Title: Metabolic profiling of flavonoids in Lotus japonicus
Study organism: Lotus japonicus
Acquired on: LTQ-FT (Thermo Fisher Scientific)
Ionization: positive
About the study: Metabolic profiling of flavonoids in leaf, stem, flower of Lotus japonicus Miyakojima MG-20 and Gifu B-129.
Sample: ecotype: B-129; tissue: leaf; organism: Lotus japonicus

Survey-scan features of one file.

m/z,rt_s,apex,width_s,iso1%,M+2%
785.2395,385,6.8e4,6,68,-
383.0770,385,4.0e4,4,-,-
1127.3552,385,2.2e4,5,68,-
777.2507,385,2.1e4,5,-,-
614.1814,386,4.8e4,5,-,-
361.1530,386,4.1e4,3,-,-
956.2974,386,2.7e4,6,105,-
325.1128,386,1.7e4,5,-,-
382.0826,387,9.3e4,13,-,-
365.1052,387,8.7e4,7,-,-
875.2461,387,2.2e4,4,-,-
1217.8897,387,5.5e4,9,-,-
1046.8296,388,6.8e4,10,-,-
522.2026,388,6.2e4,10,22,-
475.1769,388,3.4e4,13,-,-
476.1609,388,2.0e4,7,-,-
352.1065,388,2.0e4,7,-,-
867.2374,388,7.8e4,3,-,-
490.1765,389,9.7e4,12,22,-
702.2662,389,6.0e4,11,28,-
705.1850,389,5.7e4,6,-,-
383.0771,389,4.7e4,5,-,-
527.1581,389,3.1e4,10,-,-
684.2554,389,2.2e4,6,-,-
1389.4471,389,1.8e4,7,-,-
696.2243,389,8.6e4,10,-,-
379.0378,389,2.2e4,5,-,-
343.1247,389,1.8e4,3,-,-
325.1128,390,5.4e4,6,-,-
432.1710,390,2.5e4,12,-,-
1038.3402,390,2.0e4,6,76,-
1217.3862,390,5.8e4,9,-,-
712.1977,390,4.1e4,3,-,-
610.2157,390,3.3e4,5,-,-
707.2214,390,7.8e4,13,31,-
867.2820,390,5.0e4,11,98,-
1047.3313,390,4.4e4,9,-,-
249.2057,390,2.2e4,7,-,-
883.2569,390,1.8e4,8,-,-
1047.8336,390,1.6e4,9,-,-
